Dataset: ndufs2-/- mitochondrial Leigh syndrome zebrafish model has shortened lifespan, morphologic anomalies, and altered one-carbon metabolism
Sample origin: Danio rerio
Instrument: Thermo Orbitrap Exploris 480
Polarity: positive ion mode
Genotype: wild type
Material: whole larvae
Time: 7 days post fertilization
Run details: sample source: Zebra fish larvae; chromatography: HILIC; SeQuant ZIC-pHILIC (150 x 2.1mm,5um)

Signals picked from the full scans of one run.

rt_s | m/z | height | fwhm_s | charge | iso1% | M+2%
293 | 584.358 | 8.5e4 | 32 | - | - | -
293 | 88.022 | 7.5e4 | 49 | - | - | -
293 | 405.235 | 7.4e4 | 14 | - | - | -
294 | 229.155 | 1.2e6 | 6 | - | - | -
294 | 555.168 | 6.0e5 | 13 | 1 | 24 | -
294 | 204.029 | 2.6e5 | 10 | - | - | -
294 | 311.041 | 1.5e5 | 13 | - | - | -
294 | 673.111 | 1.4e5 | 26 | - | - | -
294 | 221.087 | 1.0e5 | 16 | - | - | -
294 | 137.050 | 9.9e4 | 10 | - | - | -
296 | 295.067 | 6.1e5 | 13 | 1 | 12 | -
296 | 238.090 | 2.5e5 | 16 | - | - | -
296 | 238.090 | 2.1e5 | 16 | - | - | -
296 | 158.118 | 2.1e5 | 17 | - | - | -
296 | 276.181 | 1.3e5 | 26 | - | - | -
296 | 200.055 | 8.9e4 | 10 | - | - | -
296 | 277.047 | 8.8e4 | 13 | - | - | -
297 | 138.043 | 7.3e5 | 16 | - | - | -
297 | 577.150 | 4.1e5 | 11 | 1 | 22 | -
297 | 396.115 | 2.9e5 | 11 | - | - | -
297 | 104.107 | 2.7e5 | 42 | - | - | -
297 | 304.187 | 1.8e5 | 29 | - | - | -
297 | 261.073 | 1.6e5 | 14 | - | - | -
297 | 524.291 | 1.1e5 | 19 | - | - | -
299 | 220.083 | 1.1e6 | 11 | - | - | -
299 | 239.091 | 5.8e5 | 16 | - | - | -
299 | 497.163 | 4.1e5 | 10 | 1 | 22 | -
299 | 196.984 | 3.4e5 | 11 | - | - | -
299 | 165.065 | 3.3e5 | 14 | - | - | -
299 | 181.010 | 2.9e5 | 16 | - | - | -
299 | 593.124 | 1.7e5 | 13 | - | - | -
299 | 519.145 | 1.5e5 | 10 | - | - | -
299 | 497.150 | 1.2e5 | 10 | - | - | -
299 | 599.132 | 8.3e4 | 7 | - | - | -
300 | 282.058 | 5.1e5 | 13 | 1 | 12 | -
300 | 298.032 | 3.4e5 | 14 | - | - | -
300 | 418.097 | 1.2e5 | 9 | - | - | -
300 | 352.188 | 1.1e5 | 19 | - | - | -
300 | 471.164 | 9.8e4 | 19 | - | - | -
300 | 218.133 | 8.5e4 | 13 | - | - | -
300 | 252.171 | 7.7e4 | 36 | - | - | -
300 | 218.145 | 7.6e4 | 13 | - | - | -
300 | 202.992 | 7.2e4 | 9 | - | - | -
302 | 197.001 | 3.8e5 | 9 | - | - | -
302 | 115.087 | 3.3e5 | 10 | - | - | -
302 | 230.139 | 3.1e5 | 23 | 1 | 18 | -
302 | 583.256 | 2.0e5 | 19 | 1 | 49 | -
302 | 290.172 | 1.9e5 | 39 | - | - | -
302 | 85.029 | 1.1e5 | 10 | - | - | -
302 | 155.975 | 8.5e4 | 42 | - | - | -
303 | 203.140 | 1.4e6 | 11 | 1 | 10 | -
303 | 159.066 | 1.4e5 | 14 | - | - | -
303 | 168.077 | 9.7e4 | 26 | - | - | -
303 | 332.040 | 8.8e4 | 13 | - | - | -
303 | 517.299 | 7.9e4 | 20 | - | - | -
304 | 271.075 | 4.4e5 | 13 | 1 | 14 | -
304 | 615.405 | 2.8e5 | 22 | 1 | 31 | -
304 | 240.121 | 1.5e5 | 14 | - | - | -
304 | 206.068 | 9.8e4 | 19 | - | - | -
304 | 188.092 | 8.6e4 | 21 | - | - | -
304 | 184.181 | 8.1e4 | 85 | - | - | -
306 | 294.084 | 6.4e5 | 13 | 1 | 13 | -
306 | 252.073 | 3.0e5 | 16 | - | - | -
306 | 316.066 | 1.3e5 | 11 | - | - | -
306 | 407.266 | 1.2e5 | 21 | - | - | -
306 | 214.091 | 8.4e4 | 19 | - | - | -
306 | 785.417 | 8.0e4 | 20 | - | - | -
307 | 183.062 | 1.3e6 | 13 | 1 | 6 | 15
307 | 181.029 | 7.3e5 | 29 | - | - | -
307 | 247.167 | 3.5e5 | 30 | - | - | -
307 | 253.119 | 2.3e5 | 14 | - | - | -
307 | 292.201 | 2.0e5 | 14 | 2 | 33 | -
307 | 218.143 | 1.7e5 | 16 | - | - | -
307 | 583.394 | 1.0e5 | 23 | - | - | -
307 | 619.817 | 7.8e4 | 21 | - | - | -
307 | 670.335 | 7.7e4 | 14 | - | - | -
309 | 190.155 | 4.4e5 | 24 | - | - | -
309 | 234.063 | 1.3e5 | 16 | - | - | -
309 | 242.152 | 1.2e5 | 13 | - | - | -
309 | 231.084 | 1.0e5 | 21 | - | - | -
309 | 263.137 | 9.6e4 | 11 | - | - | -
309 | 419.245 | 9.6e4 | 31 | - | - | -
310 | 635.341 | 1.3e5 | 16 | 1 | 44 | -
310 | 132.988 | 1.1e5 | 10 | - | - | -
310 | 878.453 | 9.4e4 | 20 | - | - | -
310 | 148.961 | 7.4e4 | 7 | - | - | -
312 | 230.159 | 1.2e6 | 14 | 1 | 5 | -
312 | 189.124 | 4.8e5 | 13 | - | - | -
312 | 236.075 | 2.5e5 | 16 | - | - | -
313 | 483.148 | 1.3e5 | 13 | - | - | -
313 | 294.146 | 1.3e5 | 19 | - | - | -
314 | 466.121 | 8.0e5 | 14 | 1 | 22 | 9
314 | 437.252 | 3.3e5 | 17 | 1 | 26 | -
314 | 296.016 | 2.5e5 | 16 | - | - | -
314 | 269.161 | 2.5e5 | 17 | - | - | -
314 | 635.156 | 2.0e5 | 13 | 1 | 29 | -
314 | 258.060 | 1.9e5 | 14 | - | - | -
314 | 614.425 | 1.4e5 | 21 | 1 | 38 | -
314 | 228.098 | 1.3e5 | 13 | - | - | -
314 | 94.045 | 9.8e4 | 29 | - | - | -
